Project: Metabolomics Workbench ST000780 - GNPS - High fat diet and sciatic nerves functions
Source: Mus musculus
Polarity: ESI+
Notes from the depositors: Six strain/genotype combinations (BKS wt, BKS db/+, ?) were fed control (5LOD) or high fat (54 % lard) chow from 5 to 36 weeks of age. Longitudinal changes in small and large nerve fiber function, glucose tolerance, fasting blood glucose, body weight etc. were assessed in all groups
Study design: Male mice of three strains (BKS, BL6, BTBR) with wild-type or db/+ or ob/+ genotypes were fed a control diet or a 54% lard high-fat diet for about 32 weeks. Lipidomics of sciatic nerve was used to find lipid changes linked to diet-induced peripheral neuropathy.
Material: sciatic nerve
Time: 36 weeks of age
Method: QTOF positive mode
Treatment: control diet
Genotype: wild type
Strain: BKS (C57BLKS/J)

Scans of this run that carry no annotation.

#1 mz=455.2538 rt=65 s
        ProductMz RelativeIntensity
          59.0630               507
         263.1258                17
         283.2800                45
         455.2523               999

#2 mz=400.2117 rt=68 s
        ProductMz RelativeIntensity
          85.0298               311
          86.0336               157
          87.0339                87
          88.0769               999
         101.0941                56
         119.0919                41
         143.0092                50
         199.0722               130
         200.0759                46
         239.2189                43
         264.2687               179
         299.1589                47
         300.1675               218
         340.2703                43
         341.2554               108
         382.2944               160
         383.3031               142
         400.2082               367

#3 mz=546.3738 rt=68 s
        ProductMz RelativeIntensity
         133.0854               228
         165.0849               127
         179.0464               110
         207.9985               999
         209.1150               119
         253.1450               105
         291.2281               253
         339.2839               742
         361.2682               125
         379.2796                96
         417.2867               135
         441.2342               693
         459.2449               904
         466.3927               107
         474.7952               346
         511.3857               112
         528.2657               190
         537.8597               620

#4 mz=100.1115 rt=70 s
        ProductMz RelativeIntensity
          53.0425                39
          55.0576               999
          83.0878               697
         100.1145               516

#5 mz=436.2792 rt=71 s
        ProductMz RelativeIntensity
          57.0744                43
          71.0872               110
          89.0628               139
         113.0592                35
         121.0644                54
         127.1427                55
         149.0229               190
         165.0879               105
         261.0439                79
         364.7270               188
         377.1130                64
         377.1322                64
         377.2074               466
         395.1381               130
         419.2764               101
         427.8171               339
         428.3004                34
         436.2844               999

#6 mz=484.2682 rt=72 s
        ProductMz RelativeIntensity
          71.0896                31
          88.0779               594
          89.0595                57
         119.0829                89
         133.0840                53
         177.1117                55
         263.1272               756
         327.2095               100
         397.2012               980
         467.3539               334
         467.3795               120
         484.2686               999

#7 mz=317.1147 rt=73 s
        ProductMz RelativeIntensity
         196.9236               131
         196.9448                41
         214.9512                58
         256.9644               542
         257.9697                47
         264.2381                48
         274.9734               114
         282.2496                32
         282.2660                74
         300.2547               119
         317.1151               999

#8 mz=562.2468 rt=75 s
        ProductMz RelativeIntensity
         136.9285                23
         211.1221                29
         223.9698                25
         321.2045                24
         457.1999               734
         475.2108               331
         482.4142                32
         532.2239                95
         532.2637                29
         562.2497               999

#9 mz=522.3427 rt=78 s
        ProductMz RelativeIntensity
          86.0931                10
         104.1089                28
         116.9675                23
         125.0015                20
         184.0733               270
         185.0771               116
         186.0770               147
         195.0312                10
         319.1962                76
         463.2406                43
         504.3517                16
         522.3408               999

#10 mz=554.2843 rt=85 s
        ProductMz RelativeIntensity
         365.3049                45
         413.2688               999
         494.2491                31
         537.3391                32
         554.2847               813

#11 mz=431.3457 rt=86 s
        ProductMz RelativeIntensity
          59.0627               797
         116.9685                55
         195.0346               165
         237.0826               178
         431.3475               999

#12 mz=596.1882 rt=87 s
        ProductMz RelativeIntensity
         117.0099                63
         359.0776                56
         415.1436                64
         467.0401                38
         493.0923                53
         523.1043               447
         549.1495                37
         579.1660               999
         596.1898               280

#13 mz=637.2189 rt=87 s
        ProductMz RelativeIntensity
          59.0631               134
          89.0602                 7
         133.0891                10
         248.2092                 6
         294.2437                 9
         336.2555                10
         449.6945                15
         493.2901                12
         494.2772                16
         517.2383                16
         517.3395                12
         517.3539                 8
         541.2306                 8
         577.1922                13
         620.4272                40
         620.4573                53
         635.1862                18
         637.2201               999

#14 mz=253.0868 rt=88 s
        ProductMz RelativeIntensity
          59.0635               355
          88.9385                33
         114.9535                30
         116.9681               676
         134.9788                40
         195.0365               999
         253.0902                89

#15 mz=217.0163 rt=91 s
        ProductMz RelativeIntensity
          98.9759               150
         118.0875                39
         155.0724                24
         158.0135               134
         217.0187               999

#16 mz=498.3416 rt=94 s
        ProductMz RelativeIntensity
         125.0002                23
         184.0733               440
         185.0768               178
         186.0776               142
         372.9670                63
         399.2487                14
         437.1850                13
         439.2282                19
         480.3322                41
         481.3737                21
         498.3439               999

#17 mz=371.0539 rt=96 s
        ProductMz RelativeIntensity
          59.0627               386
          72.0900                66
         116.9686               393
         121.0668                43
         122.0718               105
         129.0610               100
         166.0939                76
         195.0350               785
         227.1301               630
         228.1263               310
         268.2629               224
         328.9955               248
         353.0530               184
         354.2819                74
         371.0502               999

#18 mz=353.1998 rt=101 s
        ProductMz RelativeIntensity
         146.8741                33
         148.8910                36
         232.9805               148
         293.0042                85
         293.1785               999
         294.1856                61
         311.1891                99
         353.2026               120

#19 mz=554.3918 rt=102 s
        ProductMz RelativeIntensity
         104.1074                34
         184.0732               153
         478.3294                69
         496.3378               999
         554.3892               102

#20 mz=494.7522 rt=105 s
        ProductMz RelativeIntensity
         104.1077               172
         136.9312               162
         184.0735               794
         195.0351               157
         229.0013               282
         290.2829               148
         406.4125               410
         431.1922               999
         432.1835               487
         435.1699               579
         449.1885               220
         462.3015               270
         463.7579               373
         464.2620               467
         472.7673               207
         473.2667               236
         477.2196               653
         478.3424               152

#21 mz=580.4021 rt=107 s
        ProductMz RelativeIntensity
         184.0728               225
         340.2915                30
         504.3433                45
         522.3526               999
         580.4074               103

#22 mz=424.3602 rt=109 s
        ProductMz RelativeIntensity
          89.0613               160
         133.0861               232
         177.1126                64
         195.1227                32
         239.1492               967
         407.3368               474
         424.3558               999

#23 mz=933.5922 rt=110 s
        ProductMz RelativeIntensity
         313.2748                99
         339.2888               302
         393.2401                18
         401.3439                13
         426.3668                14
         436.2843               105
         454.2940               303
         462.2962                44
         480.3057               410
         522.3536                42
         781.4695                17
         933.5869               999

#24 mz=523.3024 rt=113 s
        ProductMz RelativeIntensity
          86.0979                40
         104.1083               217
         105.1111                59
         125.0005                64
         184.0736               999
         185.0767               275
         340.2938                55
         505.3469               437
         521.6838                46

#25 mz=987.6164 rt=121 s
        ProductMz RelativeIntensity
         339.2895               197
         367.2827               578
         427.0055                43
         462.2989               171
         480.3062               999
         508.3012               567
         707.2443               111

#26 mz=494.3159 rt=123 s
        ProductMz RelativeIntensity
         116.9686               122
         195.0365               999
         282.2795                54
         300.2902                39
         494.3184               164

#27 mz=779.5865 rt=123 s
        ProductMz RelativeIntensity
         339.2887               206
         426.3602                70
         462.2984               104
         480.3102               999
         779.5833               223

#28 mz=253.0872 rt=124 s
        ProductMz RelativeIntensity
          59.0629               290
         114.9526                33
         116.9685               652
         134.9791                60
         195.0361               999

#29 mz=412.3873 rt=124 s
        ProductMz RelativeIntensity
          59.0626               869
          83.0865                32
         100.1126               247
         217.0166                70
         218.0219                39
         228.1939                29
         232.9842               110
         270.2314                27
         292.0046                34
         293.0033               119
         324.3244                59
         352.0383                53
         354.3354                41
         395.2622                29
         412.3871               999

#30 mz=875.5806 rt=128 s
        ProductMz RelativeIntensity
         266.2853                54
         284.2958                44
         420.2869                78
         438.2974               999
         690.6471               169
         875.5861               997

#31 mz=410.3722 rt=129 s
        ProductMz RelativeIntensity
          59.0633               477
         149.0236               161
         167.0352                26
         261.1523                32
         279.1619                22
         393.2031                18
         393.2308                59
         393.3193                17
         410.3719               999

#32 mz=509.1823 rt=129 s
        ProductMz RelativeIntensity
         104.1088               102
         147.0396                30
         159.0770                46
         184.0710                45
         213.1625                27
         223.0533               166
         241.1550                28
         279.1130                76
         321.0291               151
         367.2800                68
         367.3067                35
         368.2858               520
         390.9954                36
         397.0569               121
         449.2411                39
         453.1208               164
         492.2950                68
         509.1853               999

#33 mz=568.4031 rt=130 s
        ProductMz RelativeIntensity
         104.1092                48
         184.0740               165
         374.3005                57
         492.3406                44
         510.3521               999
         568.4074               104

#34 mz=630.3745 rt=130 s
        ProductMz RelativeIntensity
          83.0873                14
         100.1136               144
         119.0866               159
         133.0652                38
         263.1282                68
         307.1158                25
         397.1989                85
         411.1784                39
         531.2717               461
         630.3743               999

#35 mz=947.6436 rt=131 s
        ProductMz RelativeIntensity
         399.2361                42
         415.3609                41
         464.3093               102
         465.3235                54
         482.3610                37
         492.3357                55
         510.3525               999
         569.2239                44
         569.2446                47

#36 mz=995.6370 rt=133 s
        ProductMz RelativeIntensity
         310.3113                38
         446.2983                67
         464.3129               594
         465.3139               431
         473.2592               119
         532.3351               999
         580.3748                85
         581.3809                76

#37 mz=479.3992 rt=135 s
        ProductMz RelativeIntensity
          58.0768                21
          59.0639                67
          59.0747                16
         100.1143               165
         101.1131                34
         116.9662                22
         195.0381                14
         299.1901               146
         307.3120                47
         359.2044                39
         359.2205                39
         378.1970                13
         479.3958               999

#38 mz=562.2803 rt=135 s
        ProductMz RelativeIntensity
         161.9623                31
         379.2560                37
         441.2057               885
         459.2073                84
         502.2568               999
         562.2746               329

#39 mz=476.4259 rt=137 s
        ProductMz RelativeIntensity
         100.1131               295
         174.1469                33
         195.1247                40
         295.1938               274
         296.1970               595
         313.2061                64
         314.2062               141
         355.2191               118
         356.2138               253
         356.2376                56
         356.2587                66
         364.1736                34
         374.2261                35
         377.3203                35
         416.2520                44
         441.3235               163
         459.2974                39
         476.4280               999

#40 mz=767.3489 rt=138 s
        ProductMz RelativeIntensity
         116.9653                52
         195.0405               233
         237.0839               999
         448.9949                77
         464.3199                52
         465.3113               326
         466.3061                52
         466.3221               130
         511.2023               886
         511.2784                82

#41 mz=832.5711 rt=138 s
        ProductMz RelativeIntensity
         284.2926               146
         302.3047               611
         355.0882                23
         531.2708                90
         554.2562                23
         832.5671               999

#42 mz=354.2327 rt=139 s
        ProductMz RelativeIntensity
          56.9687                31
          87.0468                48
         100.1141                77
         103.0764               154
         163.1304                72
         175.1350               236
         232.9875                94
         293.0008                79
         295.1962               999
         313.2090               128
         319.2746               138
         336.3166                38
         354.2297               342

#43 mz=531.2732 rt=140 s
        ProductMz RelativeIntensity
         119.0862               435
         133.0653                77
         235.1487                17
         243.0999                21
         263.1281                39
         307.1167                34
         397.1979                63
         411.1769                38
         472.2852               112
         531.2679               999

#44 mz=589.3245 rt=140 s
        ProductMz RelativeIntensity
          59.0630               132
         531.2631                 7
         587.4464                 8
         589.3242               999

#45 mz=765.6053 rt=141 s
        ProductMz RelativeIntensity
         292.2994                54
         302.3087                80
         310.3098                72
         411.0444                34
         446.3082                42
         448.9864                82
         449.0043                48
         464.3105               999
         466.3097                31
         508.2676                58
         509.2726                92
         664.3685                37
         705.2368               121
         705.4429                73
         765.6006               164

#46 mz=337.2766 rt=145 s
        ProductMz RelativeIntensity
          59.0632               486
          95.0844                95
         116.9688               187
         126.0904               147
         195.0338               170
         196.0441               136
         201.0461               338
         216.9481               390
         237.0897                64
         238.0911               180
         245.2292               107
         256.9600               105
         277.0318               105
         279.0909               999
         291.1538                66
         319.2288                87
         320.2847                70
         337.2733               839

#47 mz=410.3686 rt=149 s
        ProductMz RelativeIntensity
          59.0629               156
          71.0874                36
         113.1336                55
         115.0757                56
         149.0235               999
         155.1166               114
         167.0331               120
         172.1444                54
         261.1474                84
         279.1568                90
         322.3111                33
         328.2309                63
         336.1879                36
         393.2262               314
         410.3711               731

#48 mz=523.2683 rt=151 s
        ProductMz RelativeIntensity
          59.0619                59
         104.1080                48
         184.0718               246
         185.0766                91
         321.2115                43
         403.2118               999
         421.2241                69
         463.2176               154
         463.2530                35
         505.3417                35
         506.3564                43
         521.6901                35
         523.2679               393

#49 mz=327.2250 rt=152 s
        ProductMz RelativeIntensity
          62.0628                42
          69.0716                15
          77.0382                12
          95.0877                14
          98.9883                15
         151.0514                 7
         152.0617                12
         153.0681                10
         168.0567                22
         215.0253                34
         228.0934                15
         229.0995                 9
         233.0388                12
         251.0437                47
         309.2901                10
         309.3032                57
         310.2885                44
         327.2265               999

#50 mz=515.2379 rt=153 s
        ProductMz RelativeIntensity
         146.8710                10
         148.8913                34
         149.0753                41
         217.0210                17
         232.9818               221
         237.2171                46
         250.9933                58
         266.2594                14
         308.2565                77
         321.2149                73
         385.2887               209
         395.1208                22
         411.2247                23
         497.3354                68
         497.3506                91
         515.2378               999

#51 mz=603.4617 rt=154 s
        ProductMz RelativeIntensity
         321.2089               999
         339.2129                31
         339.2267                47
         473.3730                30
         603.4631               632

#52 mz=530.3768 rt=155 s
        ProductMz RelativeIntensity
          86.0986                26
         104.1076                45
         161.0167                12
         240.8512                29
         336.2232                80
         341.3049                91
         347.3181                79
         367.3202                76
         389.3013                69
         427.2707                87
         470.2546                20
         470.2821                41
         471.3016               357
         487.2568                21
         487.2848                57
         487.3062                47
         530.3769               999

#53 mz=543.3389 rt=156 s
        ProductMz RelativeIntensity
         104.1130                48
         133.0874                41
         195.0382                49
         217.0167               783
         218.0228               334
         349.1820                88
         349.2799               194
         349.2942                85
         437.2023                99
         483.1811               104
         483.2488               130
         506.3668               186
         526.3517               243
         543.3417               999

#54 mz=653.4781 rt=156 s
        ProductMz RelativeIntensity
         326.3150                59
         327.3011                79
         371.2236               999
         435.2871               113
         436.2905               113
         436.3109               250
         546.3462                76
         548.3405                76
         548.3593               115
         565.3735                52
         637.3120               110

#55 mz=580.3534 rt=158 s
        ProductMz RelativeIntensity
          88.0402                24
         136.9295                23
         155.0117                41
         321.3144                43
         395.3496               669
         403.1853                23
         408.3383                33
         408.3583                26
         439.3324                22
         459.2182               456
         475.3123               134
         477.2249                66
         519.2419                36
         520.2690               662
         522.3708                22
         537.2899               164
         562.3400               157
         580.3532               999

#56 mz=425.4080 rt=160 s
        ProductMz RelativeIntensity
          55.0579                36
          62.0619                46
          83.0845                99
          88.0756                37
         100.1143               999
         149.0161                48
         167.0273                38
         195.0333               103
         231.1074                45
         239.1468                91
         240.1540                46
         305.2272                69
         310.1824                52
         326.3058               710
         339.2229                54
         384.2178                58
         390.2723                58
         425.4112               517

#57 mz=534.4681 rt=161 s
        ProductMz RelativeIntensity
          89.0710                27
         100.1134               145
         119.0837                23
         119.0960                23
         120.0907                31
         133.0842                25
         134.0698                33
         296.1954                12
         393.3397               353
         517.2485                48
         534.4686               999

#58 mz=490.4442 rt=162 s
        ProductMz RelativeIntensity
         100.1137               241
         295.1964               244
         296.1979               505
         310.2141                45
         314.2139                65
         318.3181                39
         369.2425                35
         370.2431                93
         391.3505                51
         429.2616                90
         429.2778                34
         430.2556               999
         431.2646                30
         490.4428               800

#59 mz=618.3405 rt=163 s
        ProductMz RelativeIntensity
          88.0773                92
         119.0863               207
         133.0630                28
         263.1205                31
         263.1287                31
         397.1874                25
         397.2025               114
         531.2701               691
         583.3234                26
         618.3434               999

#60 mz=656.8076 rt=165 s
        ProductMz RelativeIntensity
         526.1768                44
         527.1833                86
         581.2360                47
         582.2404               109
         583.2444               468
         637.3008               151
         639.3067               999
         640.3127                75

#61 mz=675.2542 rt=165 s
        ProductMz RelativeIntensity
         267.1167                38
         268.1265                40
         323.1855                69
         324.1878                39
         416.1746                51
         434.1858                31
         471.2303                58
         472.2401                27
         489.2477                50
         490.2494                63
         527.2975                33
         528.3027                77
         545.3056                62
         546.3096               113
         602.3702               134
         658.4280                48
         658.4476                29
         675.2566               999

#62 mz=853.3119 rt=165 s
        ProductMz RelativeIntensity
         217.0174               308
         353.2645                61
         522.8787                36
         659.2801               582
         853.3065               999

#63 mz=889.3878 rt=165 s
        ProductMz RelativeIntensity
          59.0626                74
         195.0352               344
         253.0892               999
         553.3690                46
         695.3515               256
         724.3540                39
         889.3773               100

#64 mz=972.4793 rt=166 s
        ProductMz RelativeIntensity
         581.2390               156
         637.3008               999
         654.3268               212
         972.4735               177

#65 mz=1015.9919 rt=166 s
        ProductMz RelativeIntensity
         353.2597               723
         353.2786               424
         354.2658               999
         355.2654               290
         367.3288               147
         508.3361               347
         637.3021               634
         638.2841               117
         639.3043               311
         659.2848               988
         660.2784                66
         661.2971               119
         684.5364               161
         685.5323               322
         736.3930               731
         850.3927                90
        1015.9810                98
        1015.9931               417

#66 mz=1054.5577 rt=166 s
        ProductMz RelativeIntensity
          88.0765                48
         524.3772                35
         654.3291                59
         723.3412                62
         723.5026               124
         723.8386                62
         724.3076                41
         724.3738               999
         724.4853               165
         724.7407                83
         734.0295                42
         736.4005               382
         736.4239                42
         876.2996                68
         889.4661               137
        1003.4755                49
        1054.5631               274

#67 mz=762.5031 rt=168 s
        ProductMz RelativeIntensity
         184.0727                32
         295.1931               211
         296.1949                22
         313.2054                25
         369.2299                76
         387.2397                48
         430.2583                28
         431.2575                36
         432.2255               708
         607.4496                28
         608.4604                28
         626.4680                39
         699.5187                42
         700.5074               204
         702.5145                29
         762.5029               999

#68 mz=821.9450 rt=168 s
        ProductMz RelativeIntensity
         350.7692                79
         581.2349               303
         637.2931               872
         638.3019                35
         648.2817                36
         654.3289               280
         656.8041               127
         656.8322               143
         659.2818               999
         659.3148                62
         660.2848                80
         703.5096                37
         821.9467                40

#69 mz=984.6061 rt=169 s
        ProductMz RelativeIntensity
         581.2384               102
         637.3010               999
         654.3281               496
         984.5974                44

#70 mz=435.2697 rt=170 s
        ProductMz RelativeIntensity
         104.9927                95
         301.2098                96
         353.2638               999
         375.2488               207
         435.2658               339

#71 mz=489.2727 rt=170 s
        ProductMz RelativeIntensity
         295.1937               686
         313.2058                80
         369.2301               113
         429.2498               999

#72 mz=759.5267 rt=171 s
        ProductMz RelativeIntensity
         295.1927               310
         313.2037                44
         369.2312               118
         387.2388                69
         429.2503               999
         607.4575                80
         625.4660                85
         699.5028               360
         759.5237               817

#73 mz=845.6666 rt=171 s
        ProductMz RelativeIntensity
         350.2554               470
         409.2234               181
         452.2284                57
         455.2115                51
         515.2544                99
         515.2975                54
         515.3536                49
         515.3969               999
         573.4104                46
         647.4428                57
         660.6000               107
         680.5275               279
         721.4815               592
         721.5158                90
         723.4763                58
         783.4748                44
         785.4869                78
         845.6759               282

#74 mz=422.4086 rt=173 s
        ProductMz RelativeIntensity
          57.0736                28
          70.0676                89
          89.0608               100
         133.0858                62
         151.0968               151
         319.2839               896
         334.3098                94
         336.3245                89
         365.3528                45
         379.3674               279
         387.3286                53
         405.3580               268
         422.4064               999
